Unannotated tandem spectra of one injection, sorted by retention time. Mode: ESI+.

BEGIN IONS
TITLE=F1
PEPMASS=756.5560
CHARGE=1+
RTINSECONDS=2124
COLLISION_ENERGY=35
713.155 359
697.338 303
615.543 360
602.010 266
500.424 999
496.426 627
478.460 339
441.237 248
432.936 240
403.317 253
END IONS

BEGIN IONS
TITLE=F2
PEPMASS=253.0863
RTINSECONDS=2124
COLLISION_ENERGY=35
239.094 45
237.977 131
225.195 62
207.144 86
197.192 47
179.022 64
176.169 82
152.032 55
151.133 999
129.137 131
END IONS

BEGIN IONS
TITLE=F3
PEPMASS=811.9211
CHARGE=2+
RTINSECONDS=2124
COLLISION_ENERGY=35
1166.466 131
1165.472 113
794.140 104
789.050 217
737.450 999
736.637 314
723.172 140
680.791 339
680.144 202
666.982 98
END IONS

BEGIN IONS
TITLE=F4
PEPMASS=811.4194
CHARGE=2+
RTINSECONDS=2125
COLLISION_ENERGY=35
1222.500 89
1165.494 201
1164.489 89
788.533 190
737.506 272
736.845 999
723.065 150
680.658 490
679.928 135
666.193 125
END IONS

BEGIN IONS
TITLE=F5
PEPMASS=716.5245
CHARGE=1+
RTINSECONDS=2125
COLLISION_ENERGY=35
575.402 999
END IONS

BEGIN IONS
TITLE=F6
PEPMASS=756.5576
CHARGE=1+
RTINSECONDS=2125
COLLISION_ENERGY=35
738.711 185
721.400 190
713.368 54
710.896 230
697.276 96
657.316 160
615.332 79
500.332 999
496.370 725
478.433 473
END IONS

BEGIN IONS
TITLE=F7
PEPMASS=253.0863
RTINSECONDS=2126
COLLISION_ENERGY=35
238.094 135
225.006 111
207.170 66
197.212 87
193.039 84
179.123 55
175.179 85
167.133 64
151.116 999
129.130 64
END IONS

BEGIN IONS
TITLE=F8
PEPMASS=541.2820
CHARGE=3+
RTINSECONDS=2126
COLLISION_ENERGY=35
737.417 27
736.458 999
680.418 23
679.730 26
582.878 22
525.635 59
509.642 76
497.656 30
491.327 131
END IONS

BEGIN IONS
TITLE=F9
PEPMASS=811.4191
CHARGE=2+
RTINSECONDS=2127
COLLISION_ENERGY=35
1165.443 184
1164.412 79
1066.451 83
788.924 101
788.255 148
737.558 274
736.827 999
723.128 155
680.384 562
666.560 89
END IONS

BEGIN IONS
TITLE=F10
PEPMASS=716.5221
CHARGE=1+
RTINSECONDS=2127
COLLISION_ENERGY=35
575.427 999
END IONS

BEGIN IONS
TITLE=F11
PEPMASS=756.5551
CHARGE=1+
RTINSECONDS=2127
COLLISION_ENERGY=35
739.162 100
713.406 111
698.229 92
674.650 189
615.422 133
594.454 195
500.346 999
496.334 211
478.318 307
465.908 96
END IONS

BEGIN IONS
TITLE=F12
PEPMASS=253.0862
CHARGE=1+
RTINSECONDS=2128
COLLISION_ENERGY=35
239.089 49
238.153 65
235.151 114
225.225 91
198.210 43
197.235 205
175.198 101
152.039 109
151.127 999
104.932 45
END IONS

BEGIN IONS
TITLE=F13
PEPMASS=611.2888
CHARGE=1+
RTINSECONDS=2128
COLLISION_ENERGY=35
579.283 453
450.268 999
449.236 656
448.247 204
438.253 134
399.215 977
398.258 699
397.250 385
367.195 153
195.111 143
END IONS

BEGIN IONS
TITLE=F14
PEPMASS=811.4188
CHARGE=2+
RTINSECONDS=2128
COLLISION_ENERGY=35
1165.549 165
1164.606 116
793.655 90
788.506 163
737.050 999
736.296 89
722.932 98
680.996 153
680.246 442
666.521 148
END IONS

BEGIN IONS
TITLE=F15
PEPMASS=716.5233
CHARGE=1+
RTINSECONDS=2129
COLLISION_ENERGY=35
575.441 999
END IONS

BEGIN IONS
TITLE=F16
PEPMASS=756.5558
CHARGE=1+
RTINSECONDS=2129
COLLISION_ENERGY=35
738.136 183
710.297 177
667.318 152
615.208 711
500.332 999
496.291 420
478.355 442
473.419 269
400.463 365
304.053 155
END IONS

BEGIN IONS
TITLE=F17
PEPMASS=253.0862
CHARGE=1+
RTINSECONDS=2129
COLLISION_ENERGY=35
238.166 91
235.040 84
207.121 54
197.110 54
179.106 32
167.033 41
166.113 32
151.070 999
129.137 194
119.092 27
END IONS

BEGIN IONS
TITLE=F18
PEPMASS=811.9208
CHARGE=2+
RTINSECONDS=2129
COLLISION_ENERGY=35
1223.575 79
1166.560 147
1165.659 93
788.949 209
737.569 999
736.663 280
723.543 118
680.882 497
680.080 146
666.811 125
END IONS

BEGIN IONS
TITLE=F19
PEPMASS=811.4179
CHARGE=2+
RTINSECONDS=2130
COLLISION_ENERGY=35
1222.609 96
1165.526 239
793.889 131
788.491 269
737.487 349
736.747 999
723.172 173
680.993 246
680.206 503
666.218 155
END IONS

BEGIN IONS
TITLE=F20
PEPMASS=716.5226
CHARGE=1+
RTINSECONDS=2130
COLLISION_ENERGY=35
575.404 999
END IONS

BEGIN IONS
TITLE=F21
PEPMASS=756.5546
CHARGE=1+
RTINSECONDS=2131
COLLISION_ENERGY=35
725.592 166
607.286 114
581.227 97
572.922 144
571.527 106
517.968 93
500.365 999
496.360 570
478.317 147
444.356 141
END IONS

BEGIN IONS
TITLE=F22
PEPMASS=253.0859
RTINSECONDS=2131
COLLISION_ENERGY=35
238.033 118
235.231 37
225.070 60
197.247 60
193.088 47
151.003 999
129.129 102
107.075 37
103.080 61
95.126 59
END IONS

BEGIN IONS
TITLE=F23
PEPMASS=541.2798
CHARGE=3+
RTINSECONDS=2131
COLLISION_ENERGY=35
736.584 999
680.096 38
525.724 57
509.818 95
497.831 65
491.380 138
END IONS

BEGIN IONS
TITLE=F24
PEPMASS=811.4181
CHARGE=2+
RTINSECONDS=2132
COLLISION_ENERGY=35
1222.494 89
1165.525 158
794.114 89
788.599 223
737.447 303
736.785 999
722.829 149
681.012 158
680.229 517
666.491 133
END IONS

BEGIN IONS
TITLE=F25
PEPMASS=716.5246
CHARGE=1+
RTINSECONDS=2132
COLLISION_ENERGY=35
575.418 999
END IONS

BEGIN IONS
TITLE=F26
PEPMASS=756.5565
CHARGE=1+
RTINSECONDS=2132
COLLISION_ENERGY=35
739.506 123
695.937 110
594.298 115
571.309 228
517.885 120
500.397 999
496.171 580
478.293 754
455.293 119
324.892 184
END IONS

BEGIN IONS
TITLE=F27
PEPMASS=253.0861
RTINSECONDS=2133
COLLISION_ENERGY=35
243.819 34
238.214 118
235.169 61
225.144 103
197.171 96
185.102 39
167.139 35
152.105 48
151.054 999
129.141 135
END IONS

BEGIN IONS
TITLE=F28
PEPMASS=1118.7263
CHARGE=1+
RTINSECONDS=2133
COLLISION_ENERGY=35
1100.552 276
969.609 412
962.556 999
861.777 973
795.726 649
776.215 676
665.532 552
633.331 295
355.216 644
END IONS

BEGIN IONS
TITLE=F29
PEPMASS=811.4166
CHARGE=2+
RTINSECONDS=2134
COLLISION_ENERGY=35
1165.477 140
1164.455 73
1066.469 73
793.673 96
788.966 83
788.280 126
736.977 999
722.909 119
680.439 494
666.139 108
END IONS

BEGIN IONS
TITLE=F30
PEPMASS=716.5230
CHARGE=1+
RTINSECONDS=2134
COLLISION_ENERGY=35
575.396 999
END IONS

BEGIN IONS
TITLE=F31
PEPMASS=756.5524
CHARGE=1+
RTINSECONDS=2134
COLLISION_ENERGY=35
714.441 157
706.743 212
657.669 187
617.507 326
615.642 274
573.437 459
500.347 999
498.655 294
496.262 600
478.167 179
END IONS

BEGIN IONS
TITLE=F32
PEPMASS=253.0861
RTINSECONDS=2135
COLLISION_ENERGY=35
238.127 100
235.206 55
225.264 106
211.177 79
207.143 43
197.183 59
186.204 36
152.133 49
151.134 999
129.078 81
END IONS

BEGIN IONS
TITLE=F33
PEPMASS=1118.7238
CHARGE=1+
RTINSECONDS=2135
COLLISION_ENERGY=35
1100.603 999
951.735 228
837.522 224
797.669 389
776.396 271
610.105 743
530.356 493
END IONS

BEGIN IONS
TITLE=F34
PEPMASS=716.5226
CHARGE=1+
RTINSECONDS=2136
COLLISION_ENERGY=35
575.434 999
END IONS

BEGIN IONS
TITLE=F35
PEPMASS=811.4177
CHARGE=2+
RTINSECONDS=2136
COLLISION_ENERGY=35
1165.508 140
1164.421 64
794.026 67
788.529 142
736.981 999
728.220 54
722.834 105
681.034 110
680.254 327
666.155 95
END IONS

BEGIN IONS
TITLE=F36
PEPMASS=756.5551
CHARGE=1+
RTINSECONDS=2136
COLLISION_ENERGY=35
615.704 114
609.319 131
583.592 147
573.398 367
571.345 132
500.368 404
496.321 999
493.502 124
478.791 159
430.114 149
END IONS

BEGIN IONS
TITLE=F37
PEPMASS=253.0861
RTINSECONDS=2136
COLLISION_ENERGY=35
239.097 27
237.995 111
225.050 143
208.255 50
207.101 56
197.166 64
179.088 54
150.987 999
129.121 156
103.009 24
END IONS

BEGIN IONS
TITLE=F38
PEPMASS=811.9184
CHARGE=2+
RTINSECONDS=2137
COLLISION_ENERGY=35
1166.471 139
1165.552 126
794.233 132
789.000 231
737.449 999
736.653 304
723.492 118
681.494 92
680.641 586
666.966 97
END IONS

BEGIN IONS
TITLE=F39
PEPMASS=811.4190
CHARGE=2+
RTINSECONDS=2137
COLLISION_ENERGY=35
1165.537 213
1164.487 79
793.685 131
788.572 259
737.460 327
736.786 999
722.797 151
680.985 167
680.244 523
666.277 126
END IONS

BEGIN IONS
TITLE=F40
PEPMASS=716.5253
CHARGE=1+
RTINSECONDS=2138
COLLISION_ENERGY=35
575.422 999
END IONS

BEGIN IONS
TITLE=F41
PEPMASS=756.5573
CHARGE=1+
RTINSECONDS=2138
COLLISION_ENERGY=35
738.238 347
729.941 560
680.134 403
594.293 259
573.455 706
571.633 266
500.537 893
496.365 999
482.265 313
478.266 616
END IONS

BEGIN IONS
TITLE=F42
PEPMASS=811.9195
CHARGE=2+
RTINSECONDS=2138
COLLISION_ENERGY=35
1166.493 136
1165.535 93
794.471 78
788.945 209
738.044 210
737.123 999
723.181 153
680.705 391
679.932 82
667.036 125
END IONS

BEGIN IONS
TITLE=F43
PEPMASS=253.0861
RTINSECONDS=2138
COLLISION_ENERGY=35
239.122 64
238.100 162
235.119 57
225.153 94
207.239 110
197.185 83
179.132 59
151.122 999
129.055 210
103.134 26
END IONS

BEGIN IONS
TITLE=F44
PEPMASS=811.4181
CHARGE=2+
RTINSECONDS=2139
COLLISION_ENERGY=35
1222.562 93
1165.512 190
1066.490 80
788.282 140
737.567 220
736.821 999
722.948 143
681.056 131
680.220 454
666.285 133
END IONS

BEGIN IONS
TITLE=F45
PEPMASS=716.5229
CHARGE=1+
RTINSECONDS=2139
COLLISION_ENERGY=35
575.461 999
END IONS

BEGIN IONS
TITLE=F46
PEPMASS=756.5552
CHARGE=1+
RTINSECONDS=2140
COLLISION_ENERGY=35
738.330 333
699.555 314
615.603 679
605.386 176
563.902 244
519.074 269
501.297 247
500.482 410
496.264 358
478.380 999
END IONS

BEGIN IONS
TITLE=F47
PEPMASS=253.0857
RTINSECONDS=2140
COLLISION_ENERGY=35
239.203 41
238.156 187
225.214 95
217.084 37
206.937 52
197.057 85
167.066 29
152.191 61
151.099 999
128.947 67
END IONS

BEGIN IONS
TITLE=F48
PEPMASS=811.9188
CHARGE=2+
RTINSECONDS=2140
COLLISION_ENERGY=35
1166.552 128
1165.597 102
794.181 92
788.827 201
737.485 999
736.687 355
723.548 138
680.976 425
680.153 207
666.961 91
END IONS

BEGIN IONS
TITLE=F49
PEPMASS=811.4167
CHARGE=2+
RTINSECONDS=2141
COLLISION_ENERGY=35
1165.556 143
1164.579 67
1066.452 60
793.706 77
788.484 190
736.919 999
722.990 95
680.922 70
680.296 462
666.274 79
END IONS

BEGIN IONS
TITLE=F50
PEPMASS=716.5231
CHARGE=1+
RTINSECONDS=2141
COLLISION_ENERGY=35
575.458 999
END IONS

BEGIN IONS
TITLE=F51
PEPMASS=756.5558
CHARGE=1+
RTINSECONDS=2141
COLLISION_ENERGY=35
615.730 239
606.293 157
573.578 144
568.202 140
542.982 185
518.335 132
500.602 225
496.310 999
478.457 832
352.223 139
END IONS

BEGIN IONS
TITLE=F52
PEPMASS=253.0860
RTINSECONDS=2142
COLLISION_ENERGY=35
239.152 101
238.121 232
235.149 108
225.208 102
207.084 50
197.170 55
179.046 97
152.123 64
151.052 999
129.011 195
END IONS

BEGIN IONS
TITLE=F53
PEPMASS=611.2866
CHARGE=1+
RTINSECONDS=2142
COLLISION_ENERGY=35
579.225 500
450.243 999
449.256 630
448.206 200
399.285 880
398.275 636
397.235 348
367.207 151
196.126 149
195.074 154
END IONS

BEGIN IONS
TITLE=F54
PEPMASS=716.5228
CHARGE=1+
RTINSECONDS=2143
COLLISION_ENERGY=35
575.399 999
END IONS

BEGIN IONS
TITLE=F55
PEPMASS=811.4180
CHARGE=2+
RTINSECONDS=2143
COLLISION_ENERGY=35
1222.423 55
1165.531 137
1164.583 75
1066.411 82
788.477 175
736.925 999
723.027 143
680.542 443
679.831 100
666.451 154
END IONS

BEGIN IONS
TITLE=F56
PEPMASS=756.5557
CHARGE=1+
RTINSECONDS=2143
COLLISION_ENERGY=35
737.174 277
734.332 448
615.631 234
604.231 360
598.723 365
573.298 350
500.517 373
496.436 340
478.352 999
352.236 254
END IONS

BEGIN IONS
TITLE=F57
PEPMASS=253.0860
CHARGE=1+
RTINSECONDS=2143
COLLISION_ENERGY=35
239.220 38
238.173 181
235.151 64
225.204 69
208.182 34
197.036 38
152.012 54
151.017 999
129.024 69
103.119 40
END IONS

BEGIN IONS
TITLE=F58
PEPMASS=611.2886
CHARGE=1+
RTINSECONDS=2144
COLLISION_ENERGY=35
579.434 392
450.276 999
449.194 578
448.302 204
438.192 124
399.229 850
398.245 555
397.260 364
367.370 115
195.073 106
END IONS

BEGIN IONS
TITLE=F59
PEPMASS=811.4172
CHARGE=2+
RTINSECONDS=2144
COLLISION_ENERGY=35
1165.537 115
1164.673 71
793.792 87
789.013 94
788.270 132
736.972 999
722.980 118
680.517 322
679.912 84
666.208 78
END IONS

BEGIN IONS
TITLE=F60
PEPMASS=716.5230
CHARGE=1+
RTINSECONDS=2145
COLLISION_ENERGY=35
575.410 999
END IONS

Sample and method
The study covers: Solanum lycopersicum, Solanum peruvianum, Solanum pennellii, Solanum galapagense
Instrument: LTQ-FT (Thermo Fisher Scientific)
Run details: organism: Solanum peruvianum; cultivar: LA0372; tissue: fruit
Project: Comparison of fruit metabolites among tomato varieties 2
Repository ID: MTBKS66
